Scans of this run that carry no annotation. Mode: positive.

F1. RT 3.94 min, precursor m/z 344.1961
| m/z | rel. int. |
|---|---|
| 77.106 | 46 |
| 84.985 | 223 |
| 140.112 | 46 |
| 212.095 | 50 |
| 225.213 | 43 |
| 243.296 | 42 |
| 246.130 | 61 |
| 263.061 | 230 |
| 270.100 | 94 |
| 274.344 | 50 |
| 284.294 | 68 |
| 285.162 | 999 |
| 286.072 | 117 |
| 302.917 | 36 |
| 312.254 | 76 |
| 326.146 | 259 |
| 327.278 | 819 |

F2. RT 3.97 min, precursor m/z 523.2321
| m/z | rel. int. |
|---|---|
| 425.143 | 56 |
| 438.666 | 35 |
| 463.140 | 52 |
| 465.071 | 999 |
| 469.252 | 44 |
| 486.186 | 31 |
| 491.253 | 31 |
| 505.303 | 78 |

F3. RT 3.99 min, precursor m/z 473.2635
| m/z | rel. int. |
|---|---|
| 162.057 | 32 |
| 231.181 | 33 |
| 301.199 | 34 |
| 321.296 | 34 |
| 325.247 | 33 |
| 327.366 | 56 |
| 341.344 | 46 |
| 345.138 | 52 |
| 348.984 | 43 |
| 353.204 | 92 |
| 357.160 | 57 |
| 359.216 | 41 |
| 363.235 | 77 |
| 365.124 | 60 |
| 377.338 | 113 |
| 379.277 | 58 |
| 391.017 | 39 |
| 403.184 | 81 |
| 409.192 | 202 |
| 410.124 | 38 |
| 413.283 | 176 |
| 414.671 | 79 |
| 419.406 | 50 |
| 429.174 | 58 |
| 437.271 | 796 |
| 441.223 | 46 |
| 454.240 | 53 |
| 455.320 | 999 |

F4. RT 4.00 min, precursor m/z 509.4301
| m/z | rel. int. |
|---|---|
| 123.143 | 41 |
| 154.106 | 254 |
| 356.312 | 999 |
| 357.399 | 34 |
| 478.393 | 269 |
| 491.263 | 110 |

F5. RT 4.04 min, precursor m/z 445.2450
| m/z | rel. int. |
|---|---|
| 203.174 | 106 |
| 211.224 | 87 |
| 237.098 | 189 |
| 255.225 | 84 |
| 266.276 | 123 |
| 271.166 | 285 |
| 279.303 | 61 |
| 281.311 | 164 |
| 285.154 | 64 |
| 286.277 | 73 |
| 292.300 | 78 |
| 301.360 | 81 |
| 315.094 | 96 |
| 331.180 | 114 |
| 357.957 | 81 |
| 363.023 | 114 |
| 369.445 | 93 |
| 385.329 | 157 |
| 387.288 | 72 |
| 391.746 | 61 |
| 398.125 | 55 |
| 399.433 | 350 |
| 409.322 | 732 |
| 410.181 | 64 |
| 418.851 | 92 |
| 427.419 | 999 |
| 428.124 | 96 |
| 429.212 | 69 |

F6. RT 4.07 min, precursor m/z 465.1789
| m/z | rel. int. |
|---|---|
| 331.100 | 50 |
| 387.135 | 666 |
| 409.062 | 443 |
| 433.087 | 999 |

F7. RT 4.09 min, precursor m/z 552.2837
| m/z | rel. int. |
|---|---|
| 93.892 | 64 |
| 137.033 | 76 |
| 146.913 | 67 |
| 167.179 | 80 |
| 191.959 | 56 |
| 191.968 | 52 |
| 236.997 | 66 |
| 238.131 | 59 |
| 331.130 | 421 |
| 377.091 | 185 |
| 387.192 | 650 |
| 406.959 | 67 |
| 409.120 | 253 |
| 433.153 | 999 |
| 465.180 | 625 |
| 472.375 | 59 |
| 534.839 | 72 |

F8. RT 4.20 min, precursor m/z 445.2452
| m/z | rel. int. |
|---|---|
| 119.013 | 82 |
| 191.020 | 148 |
| 215.184 | 41 |
| 219.094 | 114 |
| 242.979 | 274 |
| 249.118 | 136 |
| 267.147 | 113 |
| 299.211 | 246 |
| 315.352 | 65 |
| 321.335 | 45 |
| 326.888 | 68 |
| 329.227 | 130 |
| 333.219 | 322 |
| 335.374 | 54 |
| 343.202 | 34 |
| 363.099 | 72 |
| 377.248 | 78 |
| 387.262 | 70 |
| 389.277 | 37 |
| 391.269 | 55 |
| 399.292 | 78 |
| 409.474 | 480 |
| 413.974 | 37 |
| 427.360 | 999 |
| 428.061 | 75 |
| 429.216 | 118 |

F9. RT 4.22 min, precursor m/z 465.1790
| m/z | rel. int. |
|---|---|
| 331.108 | 47 |
| 377.046 | 32 |
| 387.122 | 683 |
| 409.047 | 462 |
| 433.094 | 999 |

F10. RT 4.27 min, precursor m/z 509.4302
| m/z | rel. int. |
|---|---|
| 154.022 | 330 |
| 356.176 | 999 |
| 453.008 | 86 |
| 465.176 | 41 |
| 478.267 | 276 |
| 491.293 | 77 |

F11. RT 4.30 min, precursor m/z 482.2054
| m/z | rel. int. |
|---|---|
| 93.093 | 77 |
| 111.141 | 66 |
| 121.037 | 64 |
| 140.143 | 999 |
| 141.146 | 121 |
| 283.118 | 69 |
| 303.262 | 67 |
| 313.167 | 77 |
| 339.250 | 401 |
| 342.265 | 242 |
| 409.118 | 70 |

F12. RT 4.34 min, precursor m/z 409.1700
| m/z | rel. int. |
|---|---|
| 331.055 | 611 |
| 377.012 | 999 |

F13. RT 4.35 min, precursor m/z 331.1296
| m/z | rel. int. |
|---|---|
| 83.038 | 156 |
| 101.004 | 64 |
| 174.966 | 797 |
| 181.022 | 70 |
| 227.042 | 112 |
| 231.069 | 426 |
| 275.069 | 999 |
| 313.278 | 59 |

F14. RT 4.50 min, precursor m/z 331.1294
| m/z | rel. int. |
|---|---|
| 83.050 | 145 |
| 101.083 | 60 |
| 175.001 | 784 |
| 181.007 | 87 |
| 227.036 | 93 |
| 231.143 | 478 |
| 275.106 | 999 |
| 313.199 | 43 |

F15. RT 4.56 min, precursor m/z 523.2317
| m/z | rel. int. |
|---|---|
| 370.309 | 47 |
| 381.316 | 31 |
| 385.268 | 76 |
| 387.305 | 43 |
| 439.105 | 31 |
| 463.216 | 198 |
| 465.252 | 999 |
| 467.246 | 44 |
| 485.166 | 312 |
| 487.142 | 101 |
| 504.472 | 140 |
| 505.406 | 54 |

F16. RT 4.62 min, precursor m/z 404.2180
| m/z | rel. int. |
|---|---|
| 107.064 | 100 |
| 108.983 | 126 |
| 177.056 | 128 |
| 231.125 | 260 |
| 252.953 | 174 |
| 262.250 | 127 |
| 275.157 | 136 |
| 277.198 | 159 |
| 280.286 | 250 |
| 291.246 | 116 |
| 301.139 | 297 |
| 305.974 | 265 |
| 330.089 | 174 |
| 331.083 | 189 |
| 333.171 | 272 |
| 341.838 | 202 |
| 344.280 | 275 |
| 345.013 | 195 |
| 346.199 | 166 |
| 347.205 | 138 |
| 348.174 | 257 |
| 361.283 | 175 |
| 368.259 | 136 |
| 372.153 | 108 |
| 375.288 | 209 |
| 385.368 | 271 |
| 386.244 | 999 |
| 387.145 | 722 |

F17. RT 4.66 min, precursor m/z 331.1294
| m/z | rel. int. |
|---|---|
| 83.032 | 124 |
| 101.043 | 55 |
| 174.979 | 722 |
| 180.981 | 65 |
| 227.133 | 108 |
| 231.115 | 377 |
| 275.071 | 999 |
| 313.318 | 68 |

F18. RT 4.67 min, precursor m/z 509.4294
| m/z | rel. int. |
|---|---|
| 154.036 | 242 |
| 181.053 | 34 |
| 209.042 | 35 |
| 356.246 | 999 |
| 369.205 | 42 |
| 424.997 | 32 |
| 453.070 | 932 |
| 454.134 | 30 |
| 478.407 | 334 |
| 481.101 | 38 |
| 491.308 | 73 |

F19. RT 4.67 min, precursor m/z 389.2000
| m/z | rel. int. |
|---|---|
| 175.015 | 60 |
| 176.019 | 50 |
| 177.020 | 43 |
| 232.082 | 31 |
| 233.083 | 38 |
| 276.071 | 36 |
| 277.073 | 57 |
| 331.130 | 31 |
| 332.134 | 282 |
| 333.136 | 999 |
| 389.199 | 144 |

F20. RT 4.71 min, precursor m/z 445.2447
| m/z | rel. int. |
|---|---|
| 148.986 | 64 |
| 223.029 | 80 |
| 269.239 | 79 |
| 271.132 | 36 |
| 280.783 | 33 |
| 315.328 | 130 |
| 317.205 | 80 |
| 333.189 | 221 |
| 342.842 | 102 |
| 347.706 | 36 |
| 399.266 | 82 |
| 408.350 | 120 |
| 409.307 | 297 |
| 418.127 | 50 |
| 427.396 | 999 |
| 429.122 | 482 |
| 436.777 | 212 |

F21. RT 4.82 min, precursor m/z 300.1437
| m/z | rel. int. |
|---|---|
| 85.083 | 110 |
| 109.077 | 133 |
| 120.134 | 91 |
| 125.013 | 206 |
| 168.141 | 262 |
| 172.055 | 58 |
| 202.128 | 94 |
| 224.128 | 162 |
| 228.248 | 173 |
| 237.125 | 338 |
| 239.148 | 258 |
| 240.097 | 200 |
| 241.023 | 92 |
| 243.059 | 136 |
| 244.205 | 792 |
| 254.198 | 113 |
| 256.918 | 139 |
| 259.219 | 66 |
| 272.120 | 140 |
| 282.211 | 75 |
| 283.198 | 999 |

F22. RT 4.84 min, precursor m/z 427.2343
| m/z | rel. int. |
|---|---|
| 110.989 | 100 |
| 116.947 | 67 |
| 141.087 | 53 |
| 257.043 | 54 |
| 267.909 | 46 |
| 269.123 | 515 |
| 287.253 | 140 |
| 298.988 | 45 |
| 309.262 | 66 |
| 315.340 | 105 |
| 324.200 | 45 |
| 325.163 | 56 |
| 334.209 | 58 |
| 340.968 | 46 |
| 343.265 | 70 |
| 345.084 | 111 |
| 349.137 | 64 |
| 364.026 | 76 |
| 367.142 | 74 |
| 368.954 | 417 |
| 370.062 | 73 |
| 391.330 | 145 |
| 392.438 | 59 |
| 395.324 | 162 |
| 409.188 | 999 |
| 410.287 | 643 |
| 419.340 | 122 |
| 427.229 | 137 |

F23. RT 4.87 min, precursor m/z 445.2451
| m/z | rel. int. |
|---|---|
| 177.024 | 32 |
| 202.963 | 36 |
| 207.103 | 32 |
| 220.885 | 41 |
| 285.138 | 52 |
| 315.147 | 137 |
| 328.130 | 34 |
| 331.287 | 31 |
| 333.086 | 455 |
| 343.125 | 36 |
| 363.072 | 34 |
| 385.270 | 78 |
| 387.045 | 37 |
| 389.179 | 31 |
| 391.439 | 41 |
| 399.185 | 118 |
| 409.263 | 236 |
| 427.207 | 999 |
| 428.419 | 45 |
| 429.145 | 145 |

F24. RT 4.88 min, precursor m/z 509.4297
| m/z | rel. int. |
|---|---|
| 154.045 | 288 |
| 356.225 | 999 |
| 453.077 | 683 |
| 478.338 | 317 |
| 491.281 | 63 |

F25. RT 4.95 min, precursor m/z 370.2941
| m/z | rel. int. |
|---|---|
| 85.042 | 133 |
| 98.094 | 89 |
| 123.021 | 999 |
| 154.037 | 361 |
| 189.100 | 32 |
| 191.153 | 104 |
| 199.058 | 267 |
| 209.190 | 104 |
| 217.089 | 76 |
| 311.211 | 389 |
| 313.124 | 39 |
| 314.132 | 146 |
| 339.133 | 102 |
| 370.297 | 837 |

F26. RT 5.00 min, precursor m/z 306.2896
| m/z | rel. int. |
|---|---|
| 117.073 | 112 |
| 125.100 | 621 |
| 140.066 | 81 |
| 141.150 | 101 |
| 153.027 | 114 |
| 205.169 | 134 |
| 207.236 | 420 |
| 208.108 | 127 |
| 219.878 | 60 |
| 232.290 | 47 |
| 232.939 | 334 |
| 236.266 | 348 |
| 243.024 | 68 |
| 245.993 | 145 |
| 246.953 | 93 |
| 263.046 | 365 |
| 264.005 | 242 |
| 270.136 | 148 |
| 270.876 | 213 |
| 278.271 | 66 |
| 288.250 | 999 |
| 303.335 | 79 |

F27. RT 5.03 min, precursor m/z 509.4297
| m/z | rel. int. |
|---|---|
| 154.091 | 257 |
| 339.293 | 33 |
| 356.228 | 999 |
| 453.145 | 310 |
| 478.304 | 286 |
| 491.376 | 80 |

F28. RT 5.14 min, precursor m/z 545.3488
| m/z | rel. int. |
|---|---|
| 375.217 | 49 |
| 485.316 | 85 |
| 487.218 | 95 |
| 489.159 | 84 |
| 501.265 | 48 |
| 509.406 | 999 |
| 510.219 | 39 |
| 513.397 | 72 |
| 515.355 | 42 |
| 526.506 | 36 |
| 527.416 | 206 |

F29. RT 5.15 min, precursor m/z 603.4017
| m/z | rel. int. |
|---|---|
| 94.124 | 48 |
| 104.871 | 42 |
| 105.113 | 58 |
| 109.902 | 52 |
| 144.848 | 55 |
| 155.010 | 595 |
| 175.126 | 50 |
| 175.147 | 100 |
| 189.164 | 188 |
| 192.062 | 51 |
| 203.180 | 136 |
| 245.225 | 111 |
| 259.242 | 104 |
| 269.226 | 608 |
| 287.237 | 999 |
| 317.064 | 153 |
| 361.273 | 367 |
| 423.179 | 63 |
| 441.240 | 197 |
| 453.461 | 50 |
| 545.315 | 101 |

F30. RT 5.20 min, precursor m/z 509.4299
| m/z | rel. int. |
|---|---|
| 123.104 | 34 |
| 154.066 | 274 |
| 356.228 | 999 |
| 453.140 | 88 |
| 478.350 | 271 |
| 491.333 | 79 |

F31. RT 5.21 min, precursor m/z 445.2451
| m/z | rel. int. |
|---|---|
| 118.906 | 72 |
| 135.916 | 68 |
| 145.095 | 74 |
| 165.954 | 71 |
| 195.053 | 75 |
| 202.962 | 828 |
| 220.152 | 73 |
| 220.972 | 999 |
| 228.813 | 71 |
| 235.128 | 115 |
| 282.857 | 71 |
| 291.333 | 62 |
| 382.104 | 74 |
| 409.310 | 226 |
| 427.321 | 190 |
| 445.239 | 188 |

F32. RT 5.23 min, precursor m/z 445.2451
| m/z | rel. int. |
|---|---|
| 202.983 | 187 |
| 221.029 | 243 |
| 315.127 | 278 |
| 331.293 | 61 |
| 333.067 | 999 |
| 339.411 | 41 |
| 361.339 | 33 |
| 363.139 | 41 |
| 367.256 | 59 |
| 382.344 | 38 |
| 385.118 | 75 |
| 387.207 | 33 |
| 389.336 | 43 |
| 399.284 | 57 |
| 401.376 | 58 |
| 409.275 | 316 |
| 427.326 | 583 |
| 428.897 | 176 |

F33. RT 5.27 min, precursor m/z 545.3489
| m/z | rel. int. |
|---|---|
| 419.359 | 43 |
| 485.436 | 116 |
| 487.311 | 90 |
| 489.163 | 69 |
| 501.369 | 56 |
| 509.401 | 999 |
| 513.403 | 58 |
| 517.508 | 55 |
| 526.898 | 41 |
| 527.526 | 186 |

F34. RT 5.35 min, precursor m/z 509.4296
| m/z | rel. int. |
|---|---|
| 154.058 | 279 |
| 339.284 | 38 |
| 356.218 | 999 |
| 453.107 | 186 |
| 454.150 | 34 |
| 478.310 | 307 |
| 491.276 | 65 |

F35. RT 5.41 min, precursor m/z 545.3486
| m/z | rel. int. |
|---|---|
| 215.181 | 35 |
| 315.280 | 34 |
| 381.396 | 45 |
| 390.280 | 43 |
| 485.314 | 86 |
| 487.036 | 96 |
| 495.802 | 51 |
| 501.286 | 72 |
| 503.090 | 68 |
| 509.409 | 999 |
| 513.371 | 40 |
| 517.212 | 44 |
| 525.033 | 31 |
| 527.358 | 384 |
| 528.533 | 45 |

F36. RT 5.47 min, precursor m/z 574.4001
| m/z | rel. int. |
|---|---|
| 277.010 | 195 |
| 284.938 | 80 |
| 327.183 | 70 |
| 388.967 | 73 |
| 399.294 | 89 |
| 417.159 | 71 |
| 431.137 | 550 |
| 457.251 | 64 |
| 458.170 | 67 |
| 471.198 | 198 |
| 486.717 | 133 |
| 487.326 | 999 |
| 492.969 | 178 |
| 513.352 | 80 |
| 514.577 | 294 |
| 515.833 | 288 |
| 516.955 | 127 |
| 519.172 | 69 |
| 520.638 | 66 |
| 529.943 | 125 |
| 532.522 | 67 |
| 538.433 | 62 |
| 539.234 | 76 |
| 541.495 | 116 |
| 542.305 | 176 |
| 555.488 | 560 |
| 556.383 | 880 |
| 557.303 | 884 |

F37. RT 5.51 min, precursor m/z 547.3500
| m/z | rel. int. |
|---|---|
| 279.197 | 46 |
| 339.160 | 69 |
| 362.255 | 46 |
| 371.133 | 42 |
| 373.215 | 201 |
| 377.359 | 56 |
| 389.304 | 46 |
| 403.273 | 62 |
| 411.171 | 66 |
| 429.110 | 73 |
| 431.134 | 42 |
| 433.291 | 119 |
| 435.261 | 56 |
| 449.030 | 66 |
| 455.201 | 131 |
| 462.741 | 40 |
| 465.002 | 39 |
| 485.514 | 56 |
| 486.902 | 95 |
| 487.986 | 128 |
| 489.212 | 98 |
| 506.177 | 48 |
| 509.350 | 829 |
| 511.407 | 278 |
| 515.300 | 200 |
| 528.432 | 288 |
| 529.301 | 999 |
| 530.376 | 611 |

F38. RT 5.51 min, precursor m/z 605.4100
| m/z | rel. int. |
|---|---|
| 148.814 | 297 |
| 196.981 | 299 |
| 203.089 | 346 |
| 401.322 | 352 |
| 442.114 | 365 |
| 479.556 | 373 |
| 508.086 | 336 |
| 513.038 | 322 |
| 547.236 | 999 |
| 547.329 | 606 |
| 591.594 | 404 |

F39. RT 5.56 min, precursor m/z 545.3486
| m/z | rel. int. |
|---|---|
| 397.214 | 31 |
| 406.223 | 46 |
| 421.219 | 35 |
| 445.854 | 75 |
| 459.195 | 58 |
| 485.211 | 115 |
| 501.208 | 66 |
| 509.501 | 999 |
| 513.377 | 31 |
| 517.421 | 86 |
| 527.389 | 295 |

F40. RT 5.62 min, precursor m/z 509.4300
| m/z | rel. int. |
|---|---|
| 154.068 | 245 |
| 356.283 | 999 |
| 357.216 | 43 |
| 449.006 | 31 |
| 453.183 | 238 |
| 454.222 | 48 |
| 478.378 | 340 |
| 491.471 | 66 |

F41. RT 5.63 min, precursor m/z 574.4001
| m/z | rel. int. |
|---|---|
| 139.111 | 290 |
| 181.880 | 78 |
| 199.029 | 85 |
| 228.744 | 87 |
| 256.813 | 74 |
| 270.149 | 96 |
| 277.215 | 165 |
| 279.233 | 69 |
| 323.872 | 93 |
| 352.093 | 92 |
| 375.172 | 999 |
| 431.235 | 782 |
| 460.828 | 92 |
| 479.003 | 89 |
| 487.297 | 275 |
| 529.575 | 77 |
| 555.444 | 156 |

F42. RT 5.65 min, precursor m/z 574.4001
| m/z | rel. int. |
|---|---|
| 195.034 | 44 |
| 375.226 | 44 |
| 386.302 | 46 |
| 399.384 | 94 |
| 419.302 | 45 |
| 425.304 | 41 |
| 429.299 | 52 |
| 431.337 | 274 |
| 457.314 | 127 |
| 463.493 | 79 |
| 486.352 | 73 |
| 487.301 | 999 |
| 489.122 | 47 |
| 492.989 | 77 |
| 511.405 | 105 |
| 514.344 | 92 |
| 515.307 | 58 |
| 516.280 | 88 |
| 517.162 | 76 |
| 518.146 | 64 |
| 520.568 | 76 |
| 532.296 | 71 |
| 538.120 | 77 |
| 542.456 | 168 |
| 555.404 | 273 |
| 556.451 | 425 |
| 557.388 | 535 |
| 558.421 | 51 |

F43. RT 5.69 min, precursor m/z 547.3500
| m/z | rel. int. |
|---|---|
| 94.951 | 303 |
| 124.158 | 261 |
| 133.086 | 999 |
| 139.112 | 398 |
| 145.880 | 266 |
| 148.077 | 290 |
| 164.911 | 285 |
| 164.920 | 327 |
| 165.091 | 326 |
| 184.180 | 333 |
| 191.140 | 272 |
| 206.823 | 306 |
| 257.027 | 364 |
| 279.232 | 689 |
| 371.159 | 451 |
| 425.951 | 299 |
| 528.513 | 435 |

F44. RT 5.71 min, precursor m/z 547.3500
| m/z | rel. int. |
|---|---|
| 168.994 | 43 |
| 279.177 | 136 |
| 391.298 | 59 |
| 411.120 | 46 |
| 419.095 | 48 |
| 433.270 | 65 |
| 435.226 | 42 |
| 445.239 | 42 |
| 447.149 | 45 |
| 455.148 | 44 |
| 469.326 | 45 |
| 475.299 | 89 |
| 487.334 | 298 |
| 488.492 | 108 |
| 501.481 | 55 |
| 502.498 | 121 |
| 503.451 | 46 |
| 509.374 | 513 |
| 511.399 | 198 |
| 512.241 | 68 |
| 514.461 | 45 |
| 515.314 | 123 |
| 516.603 | 86 |
| 528.517 | 172 |
| 529.324 | 938 |
| 530.343 | 999 |
| 538.230 | 201 |
| 539.112 | 87 |

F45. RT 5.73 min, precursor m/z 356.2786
| m/z | rel. int. |
|---|---|
| 81.093 | 170 |
| 84.101 | 35 |
| 98.099 | 48 |
| 116.107 | 31 |
| 123.016 | 999 |
| 140.060 | 864 |
| 151.126 | 46 |
| 154.180 | 243 |
| 199.082 | 149 |
| 203.126 | 56 |
| 217.126 | 80 |
| 230.230 | 45 |
| 256.176 | 113 |
| 283.228 | 86 |
| 298.982 | 91 |
| 310.177 | 39 |
| 320.249 | 93 |
| 338.305 | 55 |
| 339.198 | 98 |
| 347.795 | 40 |
| 356.276 | 587 |

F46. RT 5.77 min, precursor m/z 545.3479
| m/z | rel. int. |
|---|---|
| 165.095 | 57 |
| 167.920 | 58 |
| 175.040 | 44 |
| 183.898 | 81 |
| 218.862 | 37 |
| 263.331 | 30 |
| 326.670 | 119 |
| 375.697 | 49 |
| 415.344 | 96 |
| 461.498 | 56 |
| 482.506 | 168 |
| 485.490 | 358 |
| 487.392 | 60 |
| 501.656 | 135 |
| 503.195 | 65 |
| 509.432 | 999 |
| 513.481 | 319 |
| 526.929 | 320 |
| 527.609 | 125 |

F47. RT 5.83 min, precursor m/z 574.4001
| m/z | rel. int. |
|---|---|
| 375.150 | 45 |
| 419.361 | 191 |
| 420.326 | 252 |
| 430.520 | 40 |
| 431.146 | 338 |
| 451.352 | 347 |
| 452.358 | 819 |
| 461.687 | 30 |
| 463.347 | 43 |
| 487.238 | 999 |
| 493.150 | 40 |
| 511.292 | 30 |
| 514.214 | 49 |
| 541.425 | 55 |
| 542.284 | 139 |
| 555.434 | 196 |
| 556.322 | 465 |
| 557.455 | 162 |

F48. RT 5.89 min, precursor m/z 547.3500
| m/z | rel. int. |
|---|---|
| 95.085 | 901 |
| 109.100 | 686 |
| 133.086 | 999 |
| 137.096 | 871 |
| 175.098 | 604 |
| 183.925 | 528 |
| 187.799 | 521 |
| 349.966 | 608 |
| 359.723 | 599 |
| 462.431 | 571 |
| 500.371 | 621 |

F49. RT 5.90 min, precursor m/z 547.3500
| m/z | rel. int. |
|---|---|
| 175.059 | 49 |
| 209.149 | 56 |
| 263.250 | 67 |
| 279.077 | 44 |
| 363.230 | 67 |
| 364.378 | 42 |
| 371.278 | 48 |
| 375.421 | 49 |
| 384.316 | 76 |
| 389.347 | 41 |
| 408.209 | 130 |
| 431.243 | 75 |
| 435.412 | 83 |
| 473.405 | 51 |
| 487.241 | 350 |
| 488.223 | 170 |
| 489.164 | 130 |
| 493.397 | 76 |
| 494.360 | 52 |
| 503.386 | 71 |
| 509.518 | 276 |
| 510.734 | 57 |
| 511.477 | 142 |
| 515.456 | 126 |
| 528.423 | 208 |
| 529.373 | 999 |
| 530.410 | 740 |
| 538.226 | 242 |

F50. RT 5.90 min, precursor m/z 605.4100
| m/z | rel. int. |
|---|---|
| 99.100 | 282 |
| 118.123 | 679 |
| 143.811 | 310 |
| 244.794 | 311 |
| 266.728 | 386 |
| 291.021 | 446 |
| 412.360 | 297 |
| 547.230 | 999 |

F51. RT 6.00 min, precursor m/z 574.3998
| m/z | rel. int. |
|---|---|
| 375.167 | 34 |
| 386.061 | 39 |
| 431.224 | 324 |
| 481.228 | 52 |
| 485.788 | 84 |
| 487.246 | 999 |
| 514.326 | 48 |
| 538.139 | 40 |
| 550.708 | 65 |
| 555.481 | 109 |
| 556.304 | 74 |
| 557.465 | 48 |
| 564.396 | 32 |

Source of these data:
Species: Homo sapiens
Acquired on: LTQ Velos ETD
Sample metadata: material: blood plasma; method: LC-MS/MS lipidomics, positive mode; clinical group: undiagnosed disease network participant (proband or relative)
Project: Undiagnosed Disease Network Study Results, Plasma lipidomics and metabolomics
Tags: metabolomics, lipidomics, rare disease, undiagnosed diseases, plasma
